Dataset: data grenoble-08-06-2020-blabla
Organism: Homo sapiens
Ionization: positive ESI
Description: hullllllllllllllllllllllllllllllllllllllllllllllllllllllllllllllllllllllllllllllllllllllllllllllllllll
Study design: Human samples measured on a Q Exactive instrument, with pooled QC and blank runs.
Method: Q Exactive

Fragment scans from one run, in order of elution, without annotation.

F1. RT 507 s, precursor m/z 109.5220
Mass	Abundance [%]
96.010	14
90.948	1
87.005	100
86.007	7
77.999	9
72.938	2

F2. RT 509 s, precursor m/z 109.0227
Mass	Abundance [%]
109.023	5
98.014	10
96.009	3
95.012	13
88.953	2
87.005	36
86.007	100
84.003	2
81.070	2
77.999	2
77.002	10
74.998	3
71.941	2
70.942	2
67.055	4
65.993	1

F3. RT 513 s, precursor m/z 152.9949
Mass	Abundance [%]
152.995	10
135.970	15
129.979	35
117.960	20
112.018	88
111.969	49
111.020	21
101.011	14
100.015	36
98.008	98
97.010	19
89.002	100
88.953	15
88.005	27
83.050	16
79.997	10
70.958	13
70.942	42

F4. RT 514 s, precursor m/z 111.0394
Mass	Abundance [%]
106.015	5
100.012	3
99.014	22
98.008	2
97.010	82
96.010	10
91.948	1
90.009	2
88.005	100
87.005	74
83.061	2
78.999	4
77.999	5
73.938	2
72.938	2
56.965	2
55.055	1

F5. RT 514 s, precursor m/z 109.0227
Mass	Abundance [%]
109.023	5
98.014	9
96.952	2
96.010	6
95.012	13
89.009	1
88.953	1
87.005	34
86.007	100
84.003	1
81.070	2
78.000	3
77.002	9
74.998	5
71.941	1
70.942	2
67.055	3
65.993	1

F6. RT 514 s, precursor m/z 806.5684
Mass	Abundance [%]
806.567	65
184.073	100
146.982	3
125.000	27
104.107	3
98.984	3
95.086	1
86.097	42
71.074	5
60.082	9
56.050	1

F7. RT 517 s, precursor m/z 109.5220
Mass	Abundance [%]
96.010	13
95.012	1
90.948	1
87.005	100
86.007	7
77.999	9
72.938	2
68.994	1

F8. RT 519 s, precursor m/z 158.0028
Mass	Abundance [%]
158.002	3
153.956	1
148.018	14
146.961	2
130.065	2
130.008	6
128.951	2
125.003	100
120.024	5
117.960	1
112.112	4
112.076	2
106.992	26
97.008	43
78.998	11
74.938	1
70.066	2
55.935	3

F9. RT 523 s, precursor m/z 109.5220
Mass	Abundance [%]
96.010	15
87.005	100
86.007	7
77.999	10
72.938	2
68.994	1

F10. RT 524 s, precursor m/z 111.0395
Mass	Abundance [%]
106.015	4
100.011	3
99.014	21
98.008	2
97.010	87
96.010	10
89.002	2
88.005	100
87.005	84
83.061	3
78.999	4
77.999	8
72.938	4

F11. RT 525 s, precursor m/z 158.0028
Mass	Abundance [%]
158.003	2
153.956	1
148.018	16
146.962	2
135.945	2
130.065	2
130.008	5
128.951	2
125.003	100
120.024	6
117.960	1
112.112	4
112.076	2
106.992	28
97.008	46
86.097	2
78.998	13
55.935	4

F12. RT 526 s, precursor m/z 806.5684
Mass	Abundance [%]
806.567	71
184.073	100
146.982	3
125.000	26
104.107	3
98.985	3
86.097	44
71.074	6
60.082	9
56.050	2

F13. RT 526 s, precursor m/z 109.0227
Mass	Abundance [%]
109.023	5
98.014	9
96.010	8
95.012	15
89.009	2
88.953	1
87.005	64
86.007	100
84.003	1
77.999	4
77.002	8
74.998	4
72.938	1
71.941	2
70.942	2
67.055	3
65.993	1

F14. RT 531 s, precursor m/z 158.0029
Mass	Abundance [%]
158.003	2
148.018	17
146.961	2
135.945	1
130.065	2
130.008	6
128.951	2
125.003	100
120.024	5
115.964	1
112.112	4
112.076	2
106.992	23
97.008	44
86.097	1
78.998	11
72.938	1
55.935	4

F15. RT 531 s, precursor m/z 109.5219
Mass	Abundance [%]
96.010	14
87.005	100
86.007	8
77.999	9
72.938	2

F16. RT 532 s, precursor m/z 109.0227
Mass	Abundance [%]
109.023	5
98.014	8
96.010	5
95.012	14
89.009	2
88.953	1
87.005	38
86.007	100
84.004	2
81.070	2
77.999	4
77.002	10
74.998	3
71.941	2
70.943	2
67.055	4

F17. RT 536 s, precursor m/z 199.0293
Mass	Abundance [%]
176.971	4
176.013	36
169.977	3
158.961	7
158.003	46
153.956	4
148.018	10
146.961	11
135.945	4
130.008	6
128.951	13
125.003	100
106.992	39
100.076	5
97.008	21
78.998	10
74.097	18
55.935	7

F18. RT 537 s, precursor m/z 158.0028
Mass	Abundance [%]
158.003	2
148.018	16
146.961	2
135.945	1
130.065	2
130.008	6
128.951	1
125.003	100
120.024	5
112.112	3
112.076	2
106.992	24
97.008	41
86.097	1
78.998	12
72.938	1
70.066	1
55.935	4

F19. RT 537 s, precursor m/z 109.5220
Mass	Abundance [%]
96.010	16
87.005	100
86.007	7
77.999	9
72.938	2

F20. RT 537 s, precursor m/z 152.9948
Mass	Abundance [%]
152.995	11
140.975	9
135.970	14
129.979	33
117.960	19
112.018	85
111.969	43
111.020	19
101.012	14
100.015	25
98.008	82
97.010	20
89.002	100
88.953	12
88.005	25
83.050	12
70.958	13
70.942	35

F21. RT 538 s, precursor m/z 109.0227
Mass	Abundance [%]
109.023	4
106.963	1
98.014	10
96.010	5
95.012	16
88.953	2
87.005	41
86.007	100
84.004	1
77.999	4
77.002	9
74.998	3
71.941	3
70.942	2
67.996	1
67.055	3

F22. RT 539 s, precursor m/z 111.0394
Mass	Abundance [%]
106.015	5
100.011	3
99.014	23
97.010	76
96.010	11
90.949	2
88.005	100
87.005	76
83.061	2
79.000	4
77.999	7
72.938	4
57.935	2
55.055	2

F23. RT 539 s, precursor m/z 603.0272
Mass	Abundance [%]
409.969	100
365.978	12
233.989	43
231.992	54
215.979	25
213.982	27
190.000	46
188.003	50
160.973	49
158.976	48
155.031	5
154.023	6
153.034	17
152.026	14
151.075	5
117.058	31
95.086	5
67.055	5

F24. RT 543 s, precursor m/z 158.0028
Mass	Abundance [%]
158.003	2
148.018	16
146.961	2
130.065	2
130.008	6
128.951	3
125.003	100
120.024	5
112.112	5
112.076	3
106.992	26
97.008	43
86.097	2
84.045	1
78.998	12
70.066	1
56.050	1
55.935	3

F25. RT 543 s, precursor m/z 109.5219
Mass	Abundance [%]
96.010	16
90.948	1
87.005	100
86.007	6
77.999	8
72.938	2

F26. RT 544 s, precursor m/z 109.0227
Mass	Abundance [%]
109.023	5
98.014	9
96.010	6
95.012	12
89.009	2
88.953	1
87.005	42
86.007	100
84.003	2
81.070	2
77.999	4
77.002	9
74.998	3
71.941	1
70.942	2
67.055	3
65.993	1

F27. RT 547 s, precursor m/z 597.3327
Mass	Abundance [%]
597.331	44
480.903	3
248.916	2
184.073	100
162.969	3
160.973	26
159.980	2
158.976	28
153.010	2
132.011	2
127.012	3
125.015	7
125.000	18
104.107	5
98.984	2
86.097	27
71.073	2
60.082	6

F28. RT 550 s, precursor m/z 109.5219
Mass	Abundance [%]
96.010	12
87.005	100
86.007	7
77.999	8
72.938	1

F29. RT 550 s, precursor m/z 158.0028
Mass	Abundance [%]
158.003	1
153.956	2
148.018	16
146.961	3
135.945	2
130.065	2
130.008	6
128.951	2
125.003	100
120.024	6
112.112	5
112.076	3
106.992	22
97.008	42
86.097	2
78.998	11
56.050	2
55.935	4

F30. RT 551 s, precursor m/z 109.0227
Mass	Abundance [%]
109.022	3
98.014	7
96.010	6
95.012	14
89.009	2
88.953	1
87.005	56
86.007	100
81.071	2
77.999	5
77.002	9
74.998	4
72.938	1
71.941	2
70.942	2
68.994	1
67.055	2

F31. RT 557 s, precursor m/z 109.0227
Mass	Abundance [%]
109.023	5
98.014	10
96.948	2
96.010	6
95.012	15
88.953	1
87.005	53
86.007	100
84.003	1
81.070	1
77.999	4
77.002	10
74.998	4
71.941	1
70.942	2
67.996	1
67.055	3

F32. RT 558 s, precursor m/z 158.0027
Mass	Abundance [%]
158.003	2
148.018	16
146.961	3
130.065	2
130.008	6
128.951	2
125.003	100
120.024	6
117.960	2
112.112	5
112.076	2
106.992	25
97.008	42
90.948	1
78.998	10
72.938	1
56.050	2
55.935	4

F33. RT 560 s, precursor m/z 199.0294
Mass	Abundance [%]
199.029	3
176.972	5
176.013	37
158.961	6
158.003	41
153.956	4
148.018	11
146.961	11
135.945	5
130.008	6
128.951	14
125.003	100
106.992	37
100.076	5
97.008	21
78.998	7
74.097	19
55.935	7

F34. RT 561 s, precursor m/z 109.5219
Mass	Abundance [%]
96.949	2
96.010	11
90.948	1
87.005	100
86.007	5
77.999	8
72.938	2

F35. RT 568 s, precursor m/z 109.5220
Mass	Abundance [%]
96.010	15
87.005	100
86.007	7
77.999	8
72.938	2
68.994	1

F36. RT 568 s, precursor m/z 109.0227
Mass	Abundance [%]
109.023	4
98.014	11
96.010	7
95.012	12
88.953	1
87.005	52
86.007	100
84.003	2
77.999	4
77.002	8
74.998	3
71.941	2
70.942	2
67.055	2

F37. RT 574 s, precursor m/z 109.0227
Mass	Abundance [%]
109.023	4
98.014	8
96.010	7
95.012	13
89.009	1
88.953	1
87.005	53
86.007	100
84.004	2
81.070	1
77.999	5
77.002	7
74.998	3
72.938	1
71.941	1
70.942	2
67.055	3

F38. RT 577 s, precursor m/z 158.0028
Mass	Abundance [%]
158.003	2
148.018	18
146.961	3
130.065	3
130.008	5
128.951	2
125.003	100
120.024	5
115.964	1
112.112	5
112.076	2
106.992	24
97.008	42
84.045	1
78.998	11
72.938	1
56.050	2
55.935	5

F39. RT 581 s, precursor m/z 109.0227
Mass	Abundance [%]
109.023	4
98.014	8
96.010	5
95.012	13
89.009	1
88.953	1
87.005	32
86.007	100
81.070	2
77.999	3
77.002	9
74.998	4
71.941	1
70.942	2
67.996	1
67.055	3
65.993	1

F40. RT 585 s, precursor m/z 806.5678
Mass	Abundance [%]
806.567	69
184.073	100
146.981	2
125.000	26
104.107	3
98.985	3
86.097	45
71.074	5
60.082	9
56.050	1

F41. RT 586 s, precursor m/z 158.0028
Mass	Abundance [%]
158.003	2
153.956	2
148.018	16
146.961	2
130.065	2
130.008	5
128.951	2
125.003	100
120.024	6
117.960	2
112.112	6
112.076	3
106.992	24
97.008	41
86.097	1
78.998	12
70.066	2
55.935	5

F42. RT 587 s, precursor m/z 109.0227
Mass	Abundance [%]
109.023	4
106.963	1
98.014	8
96.951	2
96.010	5
95.012	12
89.009	3
88.953	1
87.005	41
86.007	100
84.003	1
81.070	1
77.999	3
77.002	7
74.998	4
71.941	1
70.942	2
67.055	2

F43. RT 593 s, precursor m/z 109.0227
Mass	Abundance [%]
109.022	6
106.963	1
98.014	11
96.950	2
96.010	6
95.012	12
89.008	1
87.005	53
86.007	100
84.004	2
81.070	2
77.999	5
77.002	8
74.998	5
71.941	2
70.942	2
67.055	3

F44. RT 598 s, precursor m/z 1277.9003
Mass	Abundance [%]
1277.900	26
184.073	100
125.000	21
104.107	5
98.984	3
86.097	36
71.074	4
60.082	8
56.050	2

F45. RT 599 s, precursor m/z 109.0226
Mass	Abundance [%]
109.023	6
107.020	1
106.963	1
98.014	12
96.010	5
95.012	14
87.005	36
86.007	100
81.070	1
77.999	4
77.002	8
74.998	5
71.941	1
70.942	2
67.996	1
67.055	5
65.993	1

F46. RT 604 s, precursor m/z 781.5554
Mass	Abundance [%]
781.554	100
185.077	11
184.073	97
146.982	11
126.003	2
125.000	24
104.107	4
98.985	3
95.086	2
87.100	5
86.097	44
81.070	2
71.074	5
69.071	1
67.055	3
60.082	8
57.071	3
56.050	2

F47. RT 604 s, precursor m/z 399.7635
Mass	Abundance [%]
379.250	3
370.243	1
341.267	1
256.003	2
184.073	3
144.102	3
95.086	2
86.097	2
85.102	1
85.029	100
81.071	1
71.086	2
60.082	10
57.071	3
57.034	2

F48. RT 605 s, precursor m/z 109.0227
Mass	Abundance [%]
109.023	5
98.014	11
96.949	2
96.010	9
95.012	16
89.009	1
88.953	1
87.005	63
86.007	100
84.003	2
77.999	6
77.002	9
74.998	4
72.938	1
71.941	2
70.943	2
67.055	3

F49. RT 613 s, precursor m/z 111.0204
Mass	Abundance [%]
111.021	9
106.015	7
100.011	11
99.014	14
97.010	97
96.949	11
96.010	5
93.070	2
90.008	2
89.002	3
88.005	100
87.005	42
83.061	3
78.999	4
77.999	3
68.050	4
57.935	2

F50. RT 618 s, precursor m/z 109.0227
Mass	Abundance [%]
109.023	6
98.014	11
96.949	2
96.010	6
95.012	13
88.953	2
87.005	44
86.007	100
84.003	2
81.070	2
78.000	4
77.002	10
74.998	5
72.938	1
71.941	2
70.943	2
67.055	4

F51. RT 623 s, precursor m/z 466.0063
Mass	Abundance [%]
466.006	5
448.979	56
448.283	6
325.273	10
273.000	4
271.003	5
201.999	3
200.003	3
184.073	3
160.973	95
158.976	100
104.107	2
95.086	2
86.097	4
81.071	2
69.071	2
62.061	4
55.055	2

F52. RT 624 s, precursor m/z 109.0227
Mass	Abundance [%]
109.023	6
98.014	13
96.950	3
96.010	6
95.012	12
89.009	2
87.005	46
86.007	100
84.003	2
81.070	1
77.999	5
77.002	9
74.998	5
72.938	2
71.941	2
70.942	2
67.055	4
65.993	1

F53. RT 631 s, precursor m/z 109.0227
Mass	Abundance [%]
109.023	5
98.014	11
96.949	1
96.010	9
95.012	13
89.009	2
87.005	56
86.007	100
84.003	2
81.071	1
77.999	4
77.002	10
74.998	4
71.941	2
70.943	1
67.055	3

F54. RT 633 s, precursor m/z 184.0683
Mass	Abundance [%]
160.971	4
151.088	2
143.034	4
141.982	3
132.976	3
125.000	68
116.971	5
114.965	4
113.964	8
104.107	3
98.984	11
90.948	4
86.097	100
73.938	3
72.938	9
71.073	5
60.082	20
56.943	4

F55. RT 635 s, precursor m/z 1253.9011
Mass	Abundance [%]
1253.901	26
184.073	100
125.000	21
104.107	4
98.985	3
86.097	34
71.074	4
60.082	8
56.050	1

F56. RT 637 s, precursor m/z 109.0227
Mass	Abundance [%]
109.023	7
98.014	18
96.949	4
96.010	6
95.012	14
89.009	1
88.953	2
87.005	45
86.007	100
84.003	2
81.070	2
77.999	5
77.002	10
74.998	4
72.937	1
70.943	2
67.055	5
65.993	2

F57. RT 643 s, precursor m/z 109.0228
Mass	Abundance [%]
109.023	8
98.014	17
96.010	8
95.012	14
89.009	2
88.953	1
87.005	44
86.007	100
84.004	2
81.071	1
77.999	4
77.002	8
74.998	6
71.941	2
70.942	2
67.996	1
67.055	3
65.993	2

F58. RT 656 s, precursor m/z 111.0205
Mass	Abundance [%]
106.015	8
100.012	5
99.014	12
97.010	69
96.949	32
96.010	6
88.005	100
87.005	79
68.050	4
60.063	5

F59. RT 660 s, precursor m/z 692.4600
Mass	Abundance [%]
692.460	53
649.454	12
184.073	100
125.000	19
104.107	4
98.985	2
86.097	32
71.074	3
60.082	7
56.050	1

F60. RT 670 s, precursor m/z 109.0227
Mass	Abundance [%]
109.023	11
98.014	15
96.010	4
95.012	12
89.009	3
88.953	1
87.005	39
86.007	100
84.003	1
81.070	2
77.999	4
77.002	9
74.998	6
72.938	1
71.941	2
70.943	1
67.055	5

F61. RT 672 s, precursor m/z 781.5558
Mass	Abundance [%]
781.555	95
185.077	12
184.073	100
146.982	6
126.003	1
125.000	29
104.107	4
98.985	4
95.086	1
87.100	6
86.097	47
81.070	2
71.074	5
67.055	2
60.082	10
57.071	1
56.050	2

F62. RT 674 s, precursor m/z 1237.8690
Mass	Abundance [%]
758.568	57
184.073	100
125.000	19
104.107	4
98.984	3
86.097	32
71.074	4
60.082	7
56.050	1

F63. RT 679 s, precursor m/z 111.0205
Mass	Abundance [%]
111.020	3
106.015	8
100.011	5
99.014	16
97.010	63
96.950	14
96.010	12
88.005	100
87.005	50
83.061	4
79.000	5
77.999	5
68.050	3

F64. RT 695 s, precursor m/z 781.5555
Mass	Abundance [%]
781.554	82
185.077	12
184.073	100
146.982	6
126.003	1
125.000	27
104.107	3
98.985	4
95.086	2
87.100	5
86.097	44
81.070	2
71.086	1
71.074	5
67.055	2
60.082	9
57.071	1
56.050	1

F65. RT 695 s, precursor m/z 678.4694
Mass	Abundance [%]
678.467	57
186.078	2
185.077	2
184.073	100
125.000	21
104.107	3
98.985	3
86.097	36
71.074	4
60.082	8
56.050	1

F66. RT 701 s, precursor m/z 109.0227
Mass	Abundance [%]
109.023	10
98.014	15
96.010	6
95.012	12
89.009	1
87.005	49
86.007	100
81.070	2
79.055	2
77.999	3
77.002	10
74.998	5
71.941	2
70.942	2
68.994	1
67.996	1
67.055	6
65.993	2

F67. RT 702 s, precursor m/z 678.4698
Mass	Abundance [%]
678.467	61
186.078	2
185.077	2
184.073	100
125.000	23
104.107	4
98.984	3
87.100	1
86.097	38
71.074	4
60.082	9

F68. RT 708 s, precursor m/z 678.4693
Mass	Abundance [%]
678.467	59
186.077	2
185.076	2
184.073	100
125.000	22
104.107	4
98.985	3
87.100	1
86.097	37
71.074	3
60.082	8

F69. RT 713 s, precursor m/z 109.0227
Mass	Abundance [%]
109.023	9
98.014	17
96.010	5
95.012	12
89.009	2
87.005	42
86.007	100
84.003	2
81.070	2
77.999	4
77.002	8
74.998	5
71.941	2
70.943	3
67.997	1
67.055	6

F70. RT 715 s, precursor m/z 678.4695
Mass	Abundance [%]
678.467	54
186.078	2
185.077	3
184.073	100
125.000	22
104.107	3
98.984	3
86.097	36
71.074	3
60.082	8

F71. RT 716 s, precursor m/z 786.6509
Mass	Abundance [%]
185.077	2
184.073	100
125.000	22
104.107	2
98.984	3
86.097	34
71.074	4
60.082	7

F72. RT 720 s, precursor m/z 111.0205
Mass	Abundance [%]
111.020	7
106.015	6
100.012	3
99.014	17
97.010	79
96.010	9
90.008	3
88.005	100
87.005	56
78.999	5
77.999	4
72.938	4

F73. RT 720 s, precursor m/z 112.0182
Mass	Abundance [%]
112.018	7
107.013	7
100.011	32
98.008	86
97.010	12
96.947	7
89.002	100
88.005	15
83.086	5
79.997	8
63.044	3
53.024	4

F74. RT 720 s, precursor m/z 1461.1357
Mass	Abundance [%]
1461.135	22
184.073	100
125.000	26
104.107	4
98.985	5
86.097	41
71.074	6
60.082	9
56.050	2
